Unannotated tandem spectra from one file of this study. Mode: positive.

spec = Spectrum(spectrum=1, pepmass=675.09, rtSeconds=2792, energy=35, m_z=np.array([633.36, 657.45, 666.07, 662.10, 659.80, 661.43, 656.59, 610.62, 665.18, 634.04, 663.12, 631.00, 611.34, 460.09, 632.26, 615.09, 630.09, 602.82, 555.87, 274.22, 353.16, 608.55]), height=np.array([100, 95, 75, 35, 35, 32, 29, 28, 27, 24, 18, 16, 15, 14, 13, 13, 13, 12, 12, 12, 11, 11]))

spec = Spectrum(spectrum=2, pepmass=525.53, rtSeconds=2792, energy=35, m_z=np.array([516.50, 468.67, 450.76, 481.09, 483.90, 512.93, 481.83, 497.98, 514.00, 452.73, 525.76, 453.88, 507.33, 436.01, 498.90, 515.56, 501.12, 505.06, 483.01, 508.25, 451.87, 461.89]), height=np.array([100, 93, 75, 64, 60, 53, 53, 52, 46, 46, 44, 43, 39, 36, 33, 32, 28, 28, 26, 26, 24, 24]))

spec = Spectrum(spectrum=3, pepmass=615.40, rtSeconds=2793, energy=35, m_z=np.array([606.08, 602.71, 598.04, 571.65, 601.24, 600.15, 572.41, 552.84, 596.92, 554.96, 558.60, 607.08, 541.15, 542.74, 570.76, 599.09, 554.08, 608.95, 603.35, 595.69, 589.85, 573.51]), height=np.array([100, 66, 66, 64, 62, 57, 54, 54, 47, 45, 42, 41, 38, 36, 34, 34, 29, 28, 27, 24, 23, 22]))

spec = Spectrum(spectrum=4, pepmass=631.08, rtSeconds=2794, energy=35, m_z=np.array([575.52, 345.34, 353.15, 555.16, 460.41, 613.13, 537.14, 502.47, 440.26, 240.03, 325.11, 274.18, 422.32, 558.42, 258.08, 371.23, 557.40, 538.34, 461.42, 354.26, 346.39, 223.08]), height=np.array([100, 57, 57, 51, 51, 42, 38, 36, 29, 26, 18, 16, 10, 10, 9, 9, 9, 6, 5, 4, 4, 4]))

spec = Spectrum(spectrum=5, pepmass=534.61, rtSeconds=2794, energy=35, m_z=np.array([525.19, 525.98, 517.06, 445.29, 476.35, 204.06, 317.22, 474.22, 518.99, 516.18, 491.88, 470.98, 513.98, 522.25, 518.10, 477.34, 475.45, 345.22, 491.04, 400.36, 446.37, 468.15]), height=np.array([100, 97, 68, 64, 62, 61, 57, 40, 35, 31, 26, 24, 24, 22, 22, 21, 20, 19, 17, 17, 17, 16]))

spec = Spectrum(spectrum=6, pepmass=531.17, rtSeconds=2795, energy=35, m_z=np.array([521.75, 214.91, 390.27, 187.00, 423.76, 522.59, 512.57, 443.29, 513.26, 488.32, 519.09, 510.87, 518.34, 487.54, 468.20, 328.21, 520.39, 516.55, 474.31, 472.93, 455.89, 515.72]), height=np.array([100, 96, 80, 79, 72, 45, 44, 44, 42, 39, 31, 26, 25, 22, 21, 20, 19, 18, 16, 16, 15, 14]))

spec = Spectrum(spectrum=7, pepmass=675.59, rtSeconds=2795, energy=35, m_z=np.array([665.99, 633.34, 657.16, 662.06, 657.98, 611.08, 634.03, 274.15, 660.06, 460.33, 615.67, 630.82, 663.10, 610.13, 345.38, 666.99, 528.87, 661.29, 602.69, 658.73, 353.18, 604.46]), height=np.array([100, 88, 69, 61, 50, 46, 42, 22, 20, 19, 18, 16, 16, 15, 14, 14, 14, 14, 13, 13, 13, 12]))

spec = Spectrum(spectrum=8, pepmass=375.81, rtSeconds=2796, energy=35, m_z=np.array([331.81, 330.98, 246.83, 264.60, 366.03, 357.02, 369.15, 358.19, 317.50, 375.92, 332.94, 349.06, 320.52, 352.70, 335.12, 247.89, 347.07, 303.89, 351.79, 366.92, 369.91, 297.64]), height=np.array([100, 84, 55, 51, 36, 36, 33, 33, 31, 31, 29, 25, 23, 23, 23, 23, 22, 22, 21, 21, 21, 21]))

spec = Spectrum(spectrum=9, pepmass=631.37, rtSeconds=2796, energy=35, m_z=np.array([575.45, 353.19, 345.31, 555.23, 460.35, 502.55, 537.13, 612.85, 440.24, 240.09, 274.24, 613.57, 325.11, 557.48, 461.43, 556.20, 422.31, 346.34, 576.39, 258.12, 538.15, 371.31]), height=np.array([100, 48, 45, 45, 42, 36, 29, 24, 23, 17, 17, 17, 12, 9, 8, 8, 8, 7, 7, 6, 6, 4]))

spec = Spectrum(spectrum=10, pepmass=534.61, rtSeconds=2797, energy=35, m_z=np.array([522.49, 476.57, 525.54, 471.39, 474.42, 473.67, 518.90, 516.54, 520.43, 517.36, 491.14, 534.28, 459.36, 452.23, 526.53, 491.76, 527.34, 424.84, 464.20, 468.33, 462.94, 420.32]), height=np.array([100, 67, 59, 58, 57, 57, 46, 40, 40, 39, 38, 37, 37, 29, 27, 25, 25, 24, 24, 23, 22, 20]))

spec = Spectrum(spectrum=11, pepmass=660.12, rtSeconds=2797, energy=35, m_z=np.array([650.61, 642.22, 531.35, 530.66, 641.32, 575.44, 651.56, 531.97, 615.50, 514.44, 643.01, 345.31, 516.21, 596.40, 460.28, 585.70]), height=np.array([100, 31, 15, 13, 8, 7, 7, 6, 5, 5, 4, 4, 4, 3, 3, 3]))

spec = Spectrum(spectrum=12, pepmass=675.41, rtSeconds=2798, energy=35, m_z=np.array([633.54, 666.03, 657.22, 662.00, 658.14, 663.05, 603.39, 659.69, 610.65, 615.59, 664.49, 611.39, 618.24, 661.01, 667.00, 460.58, 600.12, 631.18, 609.35, 602.18, 556.31, 634.71]), height=np.array([100, 86, 71, 38, 28, 27, 26, 26, 24, 24, 21, 19, 17, 15, 14, 14, 13, 12, 12, 11, 10, 10]))

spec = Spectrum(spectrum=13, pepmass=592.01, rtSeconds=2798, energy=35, m_z=np.array([576.59, 580.12, 574.40, 573.36, 408.31, 500.99, 579.18, 575.65, 582.71, 500.27, 547.44, 583.39, 510.80, 566.59, 591.65, 548.50, 584.55, 534.20, 451.85, 518.02, 532.94, 443.13]), height=np.array([100, 26, 25, 23, 16, 16, 15, 15, 15, 15, 15, 14, 12, 11, 11, 10, 9, 9, 8, 8, 7, 7]))

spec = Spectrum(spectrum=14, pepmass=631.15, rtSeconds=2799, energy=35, m_z=np.array([575.47, 345.37, 460.39, 353.19, 555.27, 613.10, 537.23, 502.51, 440.24, 274.28, 240.01, 325.23, 422.26, 557.45, 258.20, 371.24, 558.35, 461.38, 538.22, 556.24, 622.33, 346.34]), height=np.array([100, 59, 54, 53, 48, 47, 39, 38, 28, 19, 18, 16, 11, 9, 7, 6, 5, 5, 5, 4, 3, 3]))

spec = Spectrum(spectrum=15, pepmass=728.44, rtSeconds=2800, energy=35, m_z=np.array([288.24, 710.56, 637.68, 711.63, 653.85, 709.70, 715.96, 718.83, 655.96, 554.27, 712.77, 483.09, 271.14, 639.78, 728.56, 714.72, 663.84, 654.99, 662.11, 708.24, 716.77, 441.16]), height=np.array([100, 22, 18, 13, 13, 11, 9, 7, 6, 6, 6, 5, 5, 5, 5, 5, 5, 4, 4, 4, 4, 4]))

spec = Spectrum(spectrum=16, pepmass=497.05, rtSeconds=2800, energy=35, m_z=np.array([487.37, 440.73, 422.76, 485.29, 453.05, 424.71, 484.19, 488.07, 478.93, 481.32, 496.75, 470.85, 482.21, 438.17, 434.95, 454.02, 442.58, 436.04, 480.10, 478.10, 488.81, 427.81]), height=np.array([100, 95, 93, 75, 74, 73, 71, 71, 70, 69, 64, 47, 47, 45, 43, 42, 41, 38, 34, 33, 33, 32]))

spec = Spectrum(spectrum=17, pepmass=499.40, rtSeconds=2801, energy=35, m_z=np.array([486.86, 490.03, 481.18, 482.59, 454.97, 484.07, 456.15, 490.81, 483.34, 499.78, 435.91, 440.57, 458.17, 408.99, 473.93, 457.10, 488.94, 442.71, 485.12, 487.73, 437.64, 425.82]), height=np.array([100, 82, 73, 61, 40, 37, 35, 34, 33, 31, 30, 29, 23, 21, 21, 20, 20, 19, 19, 19, 19, 18]))

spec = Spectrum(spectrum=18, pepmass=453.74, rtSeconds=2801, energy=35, m_z=np.array([363.83, 381.49, 408.90, 447.34, 435.20, 364.86, 444.96, 410.00, 441.62, 444.07, 438.88, 427.50, 443.06, 411.13, 425.47, 397.58, 453.93, 379.93, 436.22, 437.11, 438.25, 426.51]), height=np.array([100, 42, 36, 22, 18, 17, 16, 15, 12, 11, 10, 10, 9, 8, 8, 8, 8, 8, 7, 6, 6, 5]))

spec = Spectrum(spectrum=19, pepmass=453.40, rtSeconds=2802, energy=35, m_z=np.array([363.83, 408.95, 364.94, 447.40, 380.95, 441.17, 381.66, 438.76, 443.49, 444.38, 435.39, 426.11, 409.85, 441.95, 437.62, 379.73, 379.10, 411.77, 426.99, 424.70, 396.05, 362.78]), height=np.array([100, 45, 36, 34, 31, 22, 20, 18, 15, 15, 14, 14, 13, 12, 9, 9, 8, 7, 7, 6, 5, 5]))

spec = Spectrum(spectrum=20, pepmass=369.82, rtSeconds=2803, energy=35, m_z=np.array([242.91, 369.79, 325.89, 360.65, 324.99, 351.19, 363.50, 366.05, 314.96, 355.11, 327.04, 253.94, 343.01, 341.04, 345.87, 297.94, 366.92, 331.06, 281.75, 343.85, 341.85, 307.07]), height=np.array([100, 75, 75, 63, 51, 51, 42, 42, 41, 39, 36, 34, 32, 31, 31, 31, 29, 28, 26, 25, 25, 25]))

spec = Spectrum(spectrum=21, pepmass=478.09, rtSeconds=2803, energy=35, m_z=np.array([469.06, 405.71, 433.85, 432.91, 468.22, 434.99, 460.41, 465.48, 469.84, 466.45, 463.95, 452.85, 467.13, 463.06, 404.99, 459.65, 387.87, 403.85, 421.58, 477.87, 418.98, 471.49]), height=np.array([100, 92, 87, 80, 79, 70, 68, 65, 58, 55, 52, 50, 49, 49, 48, 48, 44, 44, 42, 41, 35, 35]))

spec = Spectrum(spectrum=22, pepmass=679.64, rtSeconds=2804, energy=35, m_z=np.array([670.81, 671.55, 662.22, 458.00, 364.75, 667.58]), height=np.array([100, 41, 9, 4, 4, 3]))

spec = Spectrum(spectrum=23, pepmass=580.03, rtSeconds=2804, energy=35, m_z=np.array([570.59, 561.64, 567.49, 568.32, 535.90, 521.15, 522.81, 535.16, 538.10, 571.71, 536.80, 553.92, 507.57, 506.57, 572.48, 515.15, 563.42, 509.02, 562.42, 555.75, 569.50, 564.39]), height=np.array([100, 41, 30, 26, 25, 24, 19, 18, 17, 17, 16, 16, 16, 16, 15, 13, 13, 12, 11, 11, 11, 10]))

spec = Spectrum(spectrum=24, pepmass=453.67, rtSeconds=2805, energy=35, m_z=np.array([363.71, 447.40, 408.79, 381.68, 364.83, 441.54, 365.51, 438.71, 380.87, 443.97, 435.22, 444.79, 397.29, 409.90, 442.28, 426.09, 436.12, 426.77, 453.99, 440.63, 437.11, 425.06]), height=np.array([100, 52, 40, 39, 32, 25, 18, 16, 13, 13, 11, 10, 10, 10, 9, 8, 8, 7, 7, 7, 6, 5]))

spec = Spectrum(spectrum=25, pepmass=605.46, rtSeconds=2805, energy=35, m_z=np.array([587.35, 595.84, 592.35, 593.27, 589.21, 518.81, 596.78, 561.22, 588.29, 546.57, 589.98, 605.54, 585.38, 545.44, 564.77, 586.43, 537.06, 579.78, 491.61, 542.99, 520.00, 561.95]), height=np.array([100, 88, 78, 75, 66, 64, 64, 52, 48, 48, 44, 44, 41, 39, 36, 35, 34, 32, 28, 27, 26, 25]))

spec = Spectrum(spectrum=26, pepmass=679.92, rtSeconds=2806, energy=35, m_z=np.array([671.63, 670.95, 662.57, 365.16, 661.54, 660.37, 458.29, 667.64, 659.65, 615.34, 619.64, 605.38, 653.44, 664.41, 608.96]), height=np.array([100, 85, 12, 9, 8, 7, 6, 6, 5, 4, 4, 4, 4, 4, 3]))

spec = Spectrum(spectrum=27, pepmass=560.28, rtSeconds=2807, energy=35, m_z=np.array([551.36, 550.65, 543.07, 547.75, 541.97, 515.57, 500.77, 488.07, 548.84, 498.45, 489.08, 505.41, 545.05, 469.94, 553.95, 501.76, 387.82, 517.36, 492.27, 553.30, 493.95, 532.86]), height=np.array([100, 90, 61, 61, 54, 51, 49, 43, 41, 41, 32, 31, 30, 28, 28, 25, 25, 24, 22, 20, 20, 19]))

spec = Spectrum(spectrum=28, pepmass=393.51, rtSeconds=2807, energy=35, m_z=np.array([321.76, 349.83, 305.93, 302.99, 348.83, 367.78, 376.18, 319.87, 387.71, 384.46, 366.70, 375.05, 305.31, 320.76, 350.94, 393.80, 386.61, 383.85, 287.89, 303.97, 385.34, 378.08]), height=np.array([100, 64, 59, 38, 31, 30, 27, 26, 26, 25, 25, 25, 24, 24, 24, 23, 20, 19, 16, 15, 15, 15]))

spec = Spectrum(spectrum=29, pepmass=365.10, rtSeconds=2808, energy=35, m_z=np.array([212.94, 185.03, 288.24, 281.19, 320.84]), height=np.array([100, 43, 33, 10, 4]))

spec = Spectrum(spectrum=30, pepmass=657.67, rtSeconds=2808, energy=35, m_z=np.array([648.18, 645.89, 639.25, 640.14, 583.80, 528.87, 649.06, 643.75, 603.70, 641.62, 585.10, 638.07, 600.81, 615.27, 596.70, 575.41, 591.10, 593.05, 631.49, 587.97, 642.31, 531.55]), height=np.array([100, 68, 42, 31, 27, 24, 21, 20, 19, 18, 18, 17, 16, 15, 15, 14, 13, 13, 13, 12, 12, 12]))

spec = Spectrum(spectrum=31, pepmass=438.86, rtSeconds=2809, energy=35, m_z=np.array([426.81, 427.89, 274.18, 429.04, 418.58, 349.00, 395.97, 345.12, 439.15, 288.41, 419.18, 394.87, 413.57, 423.25, 230.72, 366.82, 422.30, 420.08, 412.26, 429.80, 421.22, 353.13]), height=np.array([100, 70, 62, 48, 33, 32, 31, 27, 26, 25, 24, 23, 22, 21, 19, 18, 17, 16, 14, 13, 12, 11]))

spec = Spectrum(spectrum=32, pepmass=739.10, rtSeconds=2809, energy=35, m_z=np.array([489.40, 608.60, 376.32, 588.48, 720.90, 729.75, 721.73, 358.29, 599.78, 535.15, 248.11, 544.11, 359.34, 646.36, 591.10, 490.44, 610.43, 665.36, 471.27, 261.08, 390.31, 518.34]), height=np.array([100, 55, 54, 51, 47, 38, 36, 31, 31, 29, 28, 28, 23, 23, 23, 21, 17, 14, 14, 12, 12, 11]))

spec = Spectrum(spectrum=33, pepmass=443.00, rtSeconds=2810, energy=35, m_z=np.array([434.32, 425.25, 398.87, 433.32, 424.28, 442.91, 416.55, 430.50, 436.44, 437.33, 435.56, 175.02, 397.97, 387.05, 378.84, 366.45, 439.32, 399.78, 427.94, 431.43, 417.85, 315.16]), height=np.array([100, 99, 90, 82, 66, 59, 54, 44, 38, 38, 37, 34, 34, 30, 27, 26, 26, 24, 23, 23, 22, 22]))

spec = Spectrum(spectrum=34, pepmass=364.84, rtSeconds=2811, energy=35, m_z=np.array([213.01, 184.98, 288.36, 281.04, 352.90]), height=np.array([100, 39, 37, 12, 4]))

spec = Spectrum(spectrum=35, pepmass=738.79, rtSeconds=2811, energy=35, m_z=np.array([489.47, 721.18, 376.28, 723.69, 588.50, 608.43, 599.74, 646.37, 358.28, 248.17, 359.31, 590.83, 544.09, 535.18, 610.40, 729.56, 609.05, 518.24, 261.14, 471.50, 490.43, 664.85]), height=np.array([100, 78, 52, 51, 49, 41, 35, 29, 28, 28, 28, 28, 27, 26, 18, 18, 17, 16, 15, 15, 13, 13]))

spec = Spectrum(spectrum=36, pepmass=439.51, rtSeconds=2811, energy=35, m_z=np.array([426.92, 429.31, 428.44, 427.58, 395.85, 418.95, 274.19, 420.98, 430.73, 432.71, 366.81, 345.30, 348.86, 367.95, 413.68, 424.26, 394.99, 423.00, 366.05, 379.50, 422.02, 369.82]), height=np.array([100, 89, 65, 60, 58, 48, 46, 41, 39, 39, 36, 33, 31, 27, 26, 25, 24, 23, 22, 21, 21, 17]))

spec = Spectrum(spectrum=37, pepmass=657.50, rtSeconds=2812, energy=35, m_z=np.array([648.34, 639.32, 584.34, 640.43, 644.85, 638.23, 596.31, 645.92, 598.92, 597.94, 631.13, 657.60, 595.29, 585.50, 613.88, 600.23, 614.74, 597.13, 637.18, 612.87, 575.33, 592.36]), height=np.array([100, 95, 53, 46, 34, 32, 31, 26, 25, 23, 23, 22, 22, 22, 21, 21, 19, 16, 15, 14, 12, 12]))

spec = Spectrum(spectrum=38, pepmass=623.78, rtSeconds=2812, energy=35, m_z=np.array([606.36, 614.57, 605.75, 611.33, 607.53, 612.29, 608.63, 550.71, 579.87, 344.29, 623.65, 565.93, 605.10, 580.76, 500.76, 558.65, 564.86, 547.71, 535.75, 566.83, 598.55, 563.83]), height=np.array([100, 92, 86, 70, 56, 51, 42, 39, 38, 37, 34, 34, 33, 33, 32, 31, 30, 30, 28, 28, 26, 26]))

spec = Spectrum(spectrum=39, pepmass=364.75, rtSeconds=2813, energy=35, m_z=np.array([213.00, 184.99, 288.33, 346.10, 320.18, 347.25, 280.98, 320.85, 319.34, 306.11, 355.25, 308.28, 351.74, 357.20, 356.29, 323.88, 338.81, 292.18, 364.77, 322.99, 237.92, 301.93]), height=np.array([100, 53, 38, 16, 16, 15, 15, 14, 12, 10, 8, 7, 6, 6, 5, 5, 5, 5, 4, 4, 4, 4]))

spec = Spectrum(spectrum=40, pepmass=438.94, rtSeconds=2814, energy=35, m_z=np.array([426.75, 418.78, 427.87, 274.16, 345.25, 428.94, 421.13, 288.32, 429.88, 348.79, 420.09, 230.72, 395.87, 424.05, 422.40, 275.22, 438.82, 432.22, 366.95, 175.05, 413.55, 424.71]), height=np.array([100, 59, 51, 47, 28, 24, 21, 19, 15, 14, 14, 14, 13, 10, 10, 9, 8, 7, 7, 7, 7, 6]))

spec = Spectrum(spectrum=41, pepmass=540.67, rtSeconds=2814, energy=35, m_z=np.array([450.32, 456.32, 529.80, 473.96, 531.24, 274.19, 529.00, 523.04, 524.96, 460.33, 479.76, 522.27, 526.23, 532.37, 432.99, 467.92, 520.25, 496.99, 475.16, 466.86, 497.96, 498.91]), height=np.array([100, 88, 86, 72, 69, 66, 63, 55, 52, 44, 44, 37, 35, 33, 33, 32, 29, 29, 28, 27, 26, 26]))

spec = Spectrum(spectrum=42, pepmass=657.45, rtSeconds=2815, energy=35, m_z=np.array([639.48, 589.42, 648.02, 584.70, 595.51, 596.50, 642.51, 582.91, 612.97, 641.22, 597.21, 586.65, 564.67, 648.83, 566.44, 646.41, 598.15, 574.38, 583.97, 528.84, 645.23, 613.93]), height=np.array([100, 68, 66, 56, 53, 47, 45, 34, 33, 32, 31, 30, 25, 25, 24, 24, 24, 23, 23, 22, 21, 21]))

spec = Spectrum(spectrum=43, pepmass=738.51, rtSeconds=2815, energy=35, m_z=np.array([489.46, 721.14, 376.27, 588.43, 608.48, 248.19, 646.42, 358.28, 599.66, 590.77, 535.05, 359.27, 544.05, 610.36, 664.80, 729.69, 471.36, 261.16, 390.32, 518.44, 720.38, 581.51]), height=np.array([100, 68, 49, 45, 42, 26, 25, 24, 24, 23, 23, 23, 22, 19, 15, 13, 12, 11, 11, 10, 10, 9]))

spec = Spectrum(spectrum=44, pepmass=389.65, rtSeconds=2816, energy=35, m_z=np.array([363.55, 380.64, 318.02, 389.69, 381.52, 379.78, 345.85, 384.62, 383.70, 370.91, 278.55, 364.80, 378.76, 334.09, 374.82, 345.08, 371.97, 333.12, 376.68, 331.92, 375.82, 319.80]), height=np.array([100, 74, 71, 71, 54, 53, 52, 46, 42, 40, 33, 33, 33, 31, 31, 31, 31, 31, 28, 27, 27, 25]))

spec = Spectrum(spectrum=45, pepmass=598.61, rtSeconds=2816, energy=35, m_z=np.array([589.55, 554.82, 523.89, 525.09, 581.08, 525.96, 553.95, 579.97, 526.84, 582.39, 598.97, 536.42, 506.12, 510.88, 578.34, 575.21, 586.54, 518.99, 534.64, 508.91, 590.26, 556.94]), height=np.array([100, 88, 65, 54, 44, 36, 34, 34, 29, 25, 25, 24, 23, 23, 22, 22, 20, 19, 17, 17, 17, 16]))

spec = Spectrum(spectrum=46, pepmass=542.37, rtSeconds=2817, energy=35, m_z=np.array([532.70, 516.51, 523.75, 524.68, 542.76, 467.71, 533.60, 451.98, 497.81, 485.22, 478.10, 515.36, 530.38, 498.82, 526.46, 484.13, 521.74, 527.27, 470.75, 529.65, 528.09, 500.66]), height=np.array([100, 90, 78, 77, 76, 76, 57, 55, 54, 52, 52, 49, 48, 46, 44, 43, 41, 40, 32, 32, 31, 30]))

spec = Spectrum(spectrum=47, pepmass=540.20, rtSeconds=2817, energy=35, m_z=np.array([522.12, 530.84, 479.91, 528.70, 524.73, 468.10, 497.81, 523.18, 531.65, 529.67, 527.75, 465.75, 521.08, 450.06, 525.88, 483.21, 511.80, 474.01, 482.10, 476.61, 274.22, 526.65]), height=np.array([100, 85, 69, 68, 68, 68, 63, 58, 55, 50, 47, 45, 44, 43, 43, 39, 37, 35, 34, 33, 33, 32]))

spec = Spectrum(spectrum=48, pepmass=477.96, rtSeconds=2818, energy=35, m_z=np.array([468.52, 469.37, 460.01, 433.80, 403.99, 432.94, 477.74, 451.40, 466.35, 421.07, 405.73, 461.19, 434.82, 436.00, 463.02, 457.43, 437.14, 458.92, 417.50, 362.85, 423.84, 419.98]), height=np.array([100, 88, 76, 57, 50, 49, 46, 46, 45, 44, 43, 43, 40, 38, 37, 32, 31, 29, 27, 25, 25, 25]))

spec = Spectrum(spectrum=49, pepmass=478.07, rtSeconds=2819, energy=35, m_z=np.array([468.64, 433.93, 460.32, 405.56, 465.90, 477.81, 467.63, 459.42, 387.93, 462.18, 451.51, 462.89, 469.59, 413.39, 457.97, 452.73, 421.31, 423.63, 463.93, 434.93, 472.27, 422.85]), height=np.array([100, 69, 64, 49, 42, 40, 40, 38, 34, 33, 33, 32, 30, 30, 29, 29, 29, 28, 25, 25, 23, 22]))

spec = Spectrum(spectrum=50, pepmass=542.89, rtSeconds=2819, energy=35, m_z=np.array([533.19, 533.93, 525.19, 516.64, 527.26, 542.86, 498.84, 530.37, 499.79, 427.60, 531.29, 524.35, 529.13, 517.67, 478.12, 523.25, 528.05, 500.73, 480.48, 474.21, 525.89, 498.05]), height=np.array([100, 77, 75, 67, 58, 58, 55, 50, 45, 41, 40, 39, 38, 37, 36, 30, 30, 28, 28, 27, 27, 27]))

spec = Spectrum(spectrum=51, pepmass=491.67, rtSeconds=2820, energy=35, m_z=np.array([482.32, 481.28, 432.84, 447.99, 419.36, 473.09, 450.23, 479.22, 446.90, 465.88, 474.24, 433.98, 476.13, 434.77, 421.99, 448.95, 430.42, 483.72, 435.90, 480.10, 483.06, 491.90]), height=np.array([100, 92, 84, 75, 58, 57, 52, 51, 48, 43, 36, 33, 32, 29, 29, 29, 29, 29, 28, 28, 27, 27]))

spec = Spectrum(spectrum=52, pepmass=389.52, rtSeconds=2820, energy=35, m_z=np.array([379.98, 363.82, 317.90, 371.05, 345.02, 345.92, 260.82, 380.91, 381.81, 377.50, 384.05, 374.77, 362.72, 301.81, 365.90, 385.01, 332.74, 319.18, 333.79, 347.83, 389.45, 360.75]), height=np.array([100, 81, 66, 63, 63, 52, 45, 45, 41, 37, 36, 31, 30, 26, 26, 25, 25, 25, 24, 23, 22, 22]))

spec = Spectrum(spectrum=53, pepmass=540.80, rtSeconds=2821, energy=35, m_z=np.array([450.40, 529.64, 525.51, 274.22, 528.49, 523.21, 474.03, 480.55, 531.93, 522.15, 530.87, 460.43, 479.69, 483.07, 456.08, 467.85, 456.75, 288.32, 524.62, 497.83, 520.54, 468.96]), height=np.array([100, 87, 69, 63, 60, 48, 48, 41, 39, 39, 39, 35, 33, 32, 30, 29, 28, 26, 25, 25, 24, 23]))

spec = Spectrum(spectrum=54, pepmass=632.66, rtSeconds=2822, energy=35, m_z=np.array([623.46, 615.17, 614.01, 620.61, 575.32, 632.91, 606.33, 588.68, 576.50, 465.72, 626.77, 589.99, 627.97, 556.40, 539.55, 568.10, 628.88, 555.59, 612.92, 345.21, 507.11, 617.29]), height=np.array([100, 91, 89, 86, 77, 74, 64, 54, 49, 45, 41, 40, 38, 35, 35, 34, 31, 31, 28, 28, 26, 26]))

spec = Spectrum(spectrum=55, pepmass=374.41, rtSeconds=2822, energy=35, m_z=np.array([364.99, 355.95, 329.72, 362.75, 330.70, 363.78, 368.63, 347.93, 247.99, 356.96, 335.97, 345.98, 371.31, 353.75, 246.85, 351.79, 359.24, 348.84, 362.15, 350.81, 302.84, 332.88]), height=np.array([100, 87, 83, 73, 69, 68, 58, 57, 48, 47, 46, 42, 35, 34, 33, 33, 32, 32, 30, 30, 30, 29]))

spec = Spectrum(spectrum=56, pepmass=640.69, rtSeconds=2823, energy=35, m_z=np.array([631.43, 595.88, 628.36, 622.04, 577.58, 624.95, 627.56, 568.76, 623.14, 597.10, 575.92, 640.93, 560.57, 620.86, 626.02, 566.62, 584.36, 579.82, 570.94, 567.97, 629.39, 483.66]), height=np.array([100, 34, 33, 33, 32, 30, 30, 29, 28, 23, 22, 22, 19, 18, 18, 18, 16, 14, 14, 14, 14, 14]))

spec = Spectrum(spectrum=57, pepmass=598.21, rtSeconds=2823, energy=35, m_z=np.array([588.85, 579.84, 525.71, 571.48, 554.05, 589.53, 585.04, 530.42, 524.74, 523.94, 554.89, 587.89, 583.72, 555.55, 585.79, 590.48, 432.38, 556.28, 580.48, 541.59, 532.35, 586.80]), height=np.array([100, 89, 70, 61, 55, 54, 48, 46, 44, 40, 37, 36, 36, 36, 35, 33, 31, 28, 28, 27, 26, 25]))

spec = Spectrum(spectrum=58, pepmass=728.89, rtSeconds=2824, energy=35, m_z=np.array([288.14, 711.50, 441.25, 710.64, 554.32, 271.23]), height=np.array([100, 10, 6, 6, 3, 3]))

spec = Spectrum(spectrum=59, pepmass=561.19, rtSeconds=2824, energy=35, m_z=np.array([551.70, 543.04, 552.39, 445.71, 503.48, 494.59, 516.75, 499.23, 486.33, 501.81, 373.61, 490.40, 437.30, 415.48, 446.33, 500.82, 543.88, 497.61, 423.60, 343.29, 492.65, 428.51]), height=np.array([100, 62, 38, 24, 20, 18, 16, 14, 11, 10, 7, 7, 7, 6, 5, 5, 5, 4, 4, 4, 3, 3]))

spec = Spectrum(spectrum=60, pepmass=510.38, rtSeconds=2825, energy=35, m_z=np.array([501.96, 491.96, 495.79, 501.14, 453.01, 466.95, 492.93, 465.94, 436.95, 497.75, 468.15, 438.97, 495.08, 494.00, 317.24, 481.64, 498.58, 435.88, 490.97, 454.82, 451.97, 484.36]), height=np.array([100, 60, 55, 51, 47, 47, 42, 41, 38, 31, 30, 29, 29, 26, 26, 25, 25, 24, 24, 23, 22, 20]))

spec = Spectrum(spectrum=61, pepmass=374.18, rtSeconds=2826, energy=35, m_z=np.array([362.23, 364.80, 363.72, 367.97, 329.84, 355.95, 246.97, 353.88, 332.94, 347.76, 330.80, 369.17, 309.94, 247.98, 365.63, 350.07, 317.87, 348.80, 319.18, 334.44, 346.01, 357.07]), height=np.array([100, 77, 69, 67, 63, 46, 45, 36, 34, 34, 33, 33, 32, 27, 26, 26, 26, 25, 22, 22, 22, 20]))

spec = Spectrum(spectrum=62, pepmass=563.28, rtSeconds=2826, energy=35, m_z=np.array([554.00, 545.06, 401.22, 550.92, 317.29, 554.97, 204.15, 521.11, 505.30, 546.06, 552.44, 445.35, 402.00, 544.07, 471.94, 518.99, 489.51, 563.03, 536.45, 490.53]), height=np.array([100, 16, 9, 8, 7, 7, 6, 6, 5, 5, 4, 4, 4, 4, 4, 4, 3, 3, 3, 3]))

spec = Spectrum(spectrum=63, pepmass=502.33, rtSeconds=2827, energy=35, m_z=np.array([493.20, 483.81, 492.03, 494.00, 485.17, 429.64, 490.81, 486.31, 476.84, 458.01, 475.59, 458.89, 487.22, 446.04, 489.87, 478.75, 428.70, 500.80, 473.63, 445.05, 457.33, 498.14]), height=np.array([100, 84, 40, 37, 37, 33, 31, 29, 28, 28, 26, 24, 21, 20, 19, 16, 16, 16, 16, 16, 15, 15]))
